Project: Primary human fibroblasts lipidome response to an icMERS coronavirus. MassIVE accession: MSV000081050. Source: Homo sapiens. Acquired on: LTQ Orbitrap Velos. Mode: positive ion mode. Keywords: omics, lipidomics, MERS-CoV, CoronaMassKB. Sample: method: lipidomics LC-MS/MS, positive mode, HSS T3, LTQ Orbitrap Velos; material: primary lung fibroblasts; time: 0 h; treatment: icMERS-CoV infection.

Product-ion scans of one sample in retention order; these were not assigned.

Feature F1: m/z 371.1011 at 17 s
104.0496|0.06, 128.9945|0.07,
133.1106|0.03, 146.9843|0.05,
241.1725|0.13, 259.2045|0.30,
260.3053|0.05, 281.2208|0.03,
286.9835|0.05, 307.8993|0.05,
309.2827|0.03, 310.3028|0.04,
311.1971|0.10, 327.0244|0.05,
329.9962|0.07, 335.2339|0.03,
353.2024|0.09, 355.1622|1.00

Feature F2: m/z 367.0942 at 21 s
128.9080|0.11, 136.9144|0.06,
152.0583|0.10, 168.8631|0.06,
181.0685|0.09, 239.0140|0.06,
241.0921|0.12, 247.2603|0.05,
265.2846|0.06, 270.8248|0.06,
277.1725|0.07, 283.0617|0.11,
284.7294|0.09, 301.1254|0.07,
305.1486|0.05, 306.2253|0.05,
306.9758|0.07, 309.0193|1.00,
323.0445|0.12, 324.1145|0.09,
325.3092|0.08, 331.3989|0.04,
339.3864|0.13, 340.0710|0.30,
341.0049|0.07, 344.3327|0.13,
349.2875|0.25, 350.0898|0.13

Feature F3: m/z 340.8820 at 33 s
87.0266|0.13, 134.9736|0.15,
164.8133|0.44, 175.0316|0.07,
187.0577|0.10, 207.2380|0.09,
220.9920|0.31, 225.1215|0.11,
227.0789|0.16, 228.1581|0.28,
239.1640|0.16, 245.0256|0.25,
253.9460|0.15, 258.9634|0.30,
264.2865|0.09, 265.0125|0.14,
277.3006|0.07, 281.1474|0.44,
287.2085|0.07, 297.1292|0.53,
304.6979|0.32, 315.0700|0.15,
321.7054|0.72, 322.9231|1.00,
324.9592|0.46, 331.8047|0.54,
339.1348|0.07

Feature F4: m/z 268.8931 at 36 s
86.0182|0.04, 97.0801|0.10,
123.0603|0.09, 136.0307|0.05,
137.1315|0.07, 165.1872|0.04,
167.1542|0.07, 169.2022|0.04,
170.1932|0.05, 171.1983|0.06,
179.0276|0.03, 181.1158|0.10,
194.0936|0.03, 205.2395|0.09,
209.1422|0.15, 210.2196|0.15,
213.1118|0.07, 223.2163|0.14,
233.1591|0.25, 241.2222|0.06,
251.2155|1.00, 252.2745|0.25

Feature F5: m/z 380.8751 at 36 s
111.0482|0.07, 115.1123|0.12,
129.0163|0.04, 140.9724|0.10,
165.0414|0.08, 177.1541|0.10,
178.0280|0.22, 193.0408|0.04,
238.1165|0.05, 249.1746|0.10,
259.1483|0.19, 278.3067|0.05,
283.0414|0.11, 293.1183|0.32,
298.9616|0.07, 307.3025|0.20,
319.9266|0.12, 321.2155|0.57,
323.1223|0.05, 336.8723|0.05,
338.9100|0.22, 342.7935|0.04,
344.9907|0.08, 351.2762|0.12,
355.0602|0.34, 363.2662|1.00,
364.2226|0.10

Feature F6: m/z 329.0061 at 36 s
151.1462|0.04, 174.9771|0.13,
177.0989|0.11, 209.1672|0.13,
243.9171|0.08, 245.1084|0.10,
250.9763|0.44, 253.0400|1.00,
253.7129|0.04, 255.1874|0.07,
266.0016|0.05, 284.2338|0.06,
285.0338|0.10, 286.0563|0.03,
311.1653|0.28, 312.3572|0.04

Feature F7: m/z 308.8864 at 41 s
101.0304|0.06, 117.0087|0.35,
123.0362|0.23, 125.1439|0.06,
128.9960|0.08, 135.1274|0.11,
144.8910|0.09, 153.0039|0.06,
163.1391|0.14, 164.8360|0.04,
175.0767|0.05, 178.1322|0.09,
222.9903|0.05, 226.8261|0.27,
232.8902|0.24, 235.2977|0.06,
237.1346|0.16, 238.1091|0.08,
249.1818|0.54, 251.2707|0.15,
261.1168|0.10, 263.2079|0.11,
266.7758|0.09, 283.1107|0.08,
290.2216|0.30, 291.3493|1.00

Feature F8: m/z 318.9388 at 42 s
90.0043|0.06, 125.0543|0.04,
137.1307|0.03, 186.0548|0.03,
205.1944|0.07, 214.2485|0.12,
235.0475|0.18, 236.8643|0.03,
242.1931|0.03, 255.0897|0.05,
258.9290|0.10, 261.2101|0.04,
274.2944|0.05, 275.0722|0.06,
300.3199|0.04, 301.0600|1.00,
301.9871|0.14

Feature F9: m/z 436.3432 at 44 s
123.0467|0.09, 135.1126|0.04,
138.0908|0.03, 160.0418|0.07,
164.0365|0.06, 201.0299|0.05,
307.1400|0.04, 323.0352|0.06,
324.9238|0.16, 325.9917|0.03,
340.2785|0.07, 347.1933|0.05,
349.9371|0.04, 350.9679|0.17,
354.0302|0.05, 356.8371|0.07,
377.4148|0.10, 382.7453|0.03,
390.1790|0.12, 391.2786|1.00,
392.1708|0.07, 392.9825|0.05,
401.1342|0.25, 410.7813|0.04,
418.2286|0.15, 419.0261|0.09

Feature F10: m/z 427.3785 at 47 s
101.0173|0.05, 111.1315|0.09,
129.0432|0.26, 185.0402|0.13,
203.1783|0.05, 269.2144|1.00,
287.2238|0.17, 296.2939|0.03,
297.1198|0.08, 315.1968|0.35,
328.9007|0.05, 342.9161|0.06,
349.9816|0.06, 355.1457|0.03,
382.7870|0.04, 385.0724|0.05,
401.8229|0.03, 409.1278|0.14,
409.8992|0.07

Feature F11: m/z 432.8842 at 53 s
141.0297|0.09, 145.9866|0.08,
164.9815|0.14, 208.7938|0.20,
210.9082|0.27, 289.0476|0.09,
313.1046|0.08, 313.9406|0.08,
318.9649|0.15, 320.9964|1.00,
322.8777|0.68, 335.2913|0.07,
344.1213|0.15, 348.1504|0.11,
351.1664|0.19, 360.0886|0.07,
361.4171|0.09, 373.0577|0.11,
384.1916|0.07, 387.2906|0.12,
388.3206|0.08, 388.9912|0.13,
390.0329|0.12, 393.0752|0.07,
414.1751|0.18, 415.0967|0.33,
416.2311|0.30, 424.8037|0.18

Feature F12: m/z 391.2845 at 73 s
113.0351|0.33, 148.9555|0.82,
167.0890|0.24, 261.0806|0.22,
279.1518|1.00, 331.1247|0.05,
373.2912|0.05, 382.7938|0.03

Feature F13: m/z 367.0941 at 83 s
102.0020|0.05, 144.8828|0.06,
147.1180|0.04, 173.0243|0.03,
215.0224|0.04, 247.1272|0.04,
249.0840|0.03, 261.2738|0.12,
269.0322|0.03, 270.9483|0.08,
280.8630|0.03, 282.0114|0.07,
284.9374|0.07, 298.8225|0.03,
307.1067|0.07, 308.9703|1.00,
323.0143|0.08, 331.2679|0.08,
340.0373|0.57, 345.0656|0.04,
349.1136|0.24

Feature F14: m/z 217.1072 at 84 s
95.0775|0.05, 111.0216|0.04,
130.0087|0.14, 131.1327|0.04,
155.0735|0.46, 157.9827|0.28,
173.0005|1.00, 199.0132|0.60

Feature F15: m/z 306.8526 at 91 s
128.0508|0.18, 134.0164|0.07,
149.0827|0.09, 169.0840|0.07,
173.0091|0.05, 181.0785|0.07,
202.1129|0.08, 209.1691|0.23,
217.1656|0.12, 219.1055|0.15,
231.2901|0.05, 233.1378|0.26,
247.0848|0.06, 248.1671|0.24,
260.1483|0.05, 263.0414|0.29,
270.1673|0.08, 271.2538|0.06,
289.2744|1.00, 306.8567|0.07

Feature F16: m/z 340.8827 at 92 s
128.9534|1.00, 164.9199|0.05,
234.9183|0.32, 298.8690|0.04,
303.9474|0.04, 306.3685|0.04,
340.8851|0.10

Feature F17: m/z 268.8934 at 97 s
69.0876|0.08, 129.0848|0.05,
148.9753|0.04, 151.1678|0.05,
167.0414|0.09, 169.0655|0.04,
171.1085|0.07, 179.1555|0.04,
181.1215|0.08, 195.1782|0.08,
205.1623|0.04, 222.2282|0.06,
227.1764|0.04, 230.2364|0.04,
233.0555|0.14, 237.1841|0.04,
242.8978|0.04, 251.2267|1.00,
252.2627|0.13

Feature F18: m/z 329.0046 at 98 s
167.1525|0.03, 175.0535|0.12,
177.0031|0.09, 209.1767|0.08,
229.0578|0.06, 251.0640|0.31,
252.9962|1.00, 294.3386|0.04,
310.7997|0.10

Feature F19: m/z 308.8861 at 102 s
128.9555|0.04, 134.9757|0.08,
149.1013|0.07, 157.2014|0.04,
166.0724|0.08, 168.0469|0.06,
175.1313|0.14, 178.9987|0.08,
182.0998|0.07, 183.1600|0.24,
192.9998|0.06, 223.9460|0.21,
227.0506|0.06, 233.2971|0.29,
249.2035|0.24, 250.2585|0.15,
250.9305|0.08, 262.9261|0.06,
264.7682|0.07, 271.0889|0.09,
279.3125|0.11, 283.2111|0.22,
290.3107|0.24, 291.3372|1.00,
292.0638|0.43

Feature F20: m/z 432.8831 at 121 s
98.9867|0.05, 127.1193|0.12,
175.1810|0.05, 227.0492|0.07,
275.3345|0.08, 299.7964|0.05,
301.1005|0.09, 319.1378|0.05,
321.0512|1.00, 322.2949|0.09,
323.0822|0.92, 324.0351|0.05,
324.8418|0.07, 328.9845|0.14,
344.1587|0.12, 345.3701|0.16,
348.3013|0.07, 350.9912|0.17,
359.9981|0.14, 363.4286|0.11,
373.3527|0.08, 374.7928|0.06,
387.3044|0.06, 388.3153|0.16,
389.1086|0.11, 397.2515|0.06,
415.2421|0.81, 416.3533|0.32

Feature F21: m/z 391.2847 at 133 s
71.0332|0.17, 113.0433|0.27,
148.9774|1.00, 167.0378|0.17,
261.0887|0.13, 279.1823|0.93,
308.9307|0.03, 348.1173|0.03,
373.4201|0.06

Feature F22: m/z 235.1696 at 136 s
56.9222|0.13, 100.9442|0.23,
113.1058|0.09, 135.0445|0.34,
139.0200|0.36, 177.1201|0.37,
179.1452|1.00, 192.1164|0.25,
193.2387|0.26, 207.0824|0.54,
218.1556|0.41

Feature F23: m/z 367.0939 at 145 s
164.9786|0.03, 179.0352|0.05,
277.1901|0.03, 306.9477|0.09,
309.0992|1.00, 340.0754|0.19,
349.2780|0.20

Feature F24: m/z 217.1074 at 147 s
101.0716|0.04, 111.1173|0.08,
121.0780|0.06, 128.9103|0.07,
130.1407|0.04, 134.0739|0.04,
155.0556|0.49, 158.1058|0.29,
159.0421|0.09, 173.1430|0.56,
173.9012|0.13, 175.1474|0.11,
176.0197|0.04, 199.1622|1.00

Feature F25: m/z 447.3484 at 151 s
85.0406|0.15, 141.0348|0.73,
207.1774|0.04, 265.1801|0.03,
283.2330|0.05, 287.9420|0.05,
289.2277|0.85, 307.0625|0.22,
327.1312|0.11, 329.0694|0.10,
331.0154|0.05, 342.2743|0.04,
357.3301|0.06, 359.3112|0.07,
371.3552|0.06, 373.1833|0.05,
384.8245|0.15, 386.1541|0.10,
388.0783|0.06, 391.3704|0.10,
413.1382|0.08, 415.1839|0.08,
420.9984|0.03, 429.3349|0.38,
430.0458|0.09, 431.2447|1.00,
432.4307|0.06, 438.2263|0.06

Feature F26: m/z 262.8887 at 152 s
69.0902|0.08, 83.0290|0.07,
105.0165|0.16, 143.1381|0.13,
145.1055|0.08, 164.9268|1.00,
178.1088|0.10, 180.1875|0.09,
181.0233|0.06, 203.1488|0.06,
219.8838|0.21, 228.1897|0.05,
235.2562|0.09, 245.1588|0.69,
246.2168|0.11

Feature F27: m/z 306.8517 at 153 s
134.1111|0.06, 148.9031|0.07,
153.1091|0.05, 158.8527|0.03,
163.0311|0.51, 178.1275|0.05,
191.0735|0.05, 195.1710|0.06,
203.1436|0.19, 217.0244|0.03,
226.9490|0.09, 235.0880|1.00,
253.1716|0.06, 264.2047|0.03,
265.1873|0.06, 289.2732|0.34,
290.2763|0.04

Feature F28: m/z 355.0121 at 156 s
160.8327|0.05, 161.9528|0.08,
175.1222|0.03, 182.0360|0.04,
183.0937|0.05, 229.2821|0.04,
232.1856|0.06, 235.0572|0.16,
248.1393|0.08, 253.0965|0.14,
255.2522|0.15, 261.0957|0.10,
265.0250|0.07, 266.9884|0.39,
278.2709|0.04, 281.1194|0.06,
285.0809|0.28, 293.0410|0.21,
294.2800|0.15, 295.0475|0.11,
297.1026|0.16, 309.2258|0.16,
312.1219|0.07, 320.1894|0.05,
323.0421|0.06, 332.2441|0.04,
336.2232|0.09, 337.2010|1.00

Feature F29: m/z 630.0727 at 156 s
204.1102|0.03, 390.1907|0.05,
427.0982|1.00, 427.7563|0.04,
460.3879|0.06, 484.2161|0.03,
509.8039|0.03, 513.4194|0.03,
532.3438|0.11, 554.3618|0.05,
566.9717|0.10, 573.7006|0.03,
611.6761|0.04, 612.5132|0.08,
613.3007|0.07, 622.8904|0.12

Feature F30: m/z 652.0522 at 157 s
157.0536|0.03, 282.0634|0.03,
311.1502|0.04, 324.9228|0.06,
346.1626|0.12, 361.1771|0.08,
369.1514|0.09, 419.3304|0.03,
449.0859|1.00, 450.2395|0.03,
476.1765|0.04, 485.3930|0.06,
500.2563|0.10, 554.2371|0.14,
570.7656|0.06, 576.3707|0.05,
604.2869|0.05, 608.4288|0.06,
620.5780|0.04, 626.4297|0.06,
634.4204|0.12, 635.4971|0.32
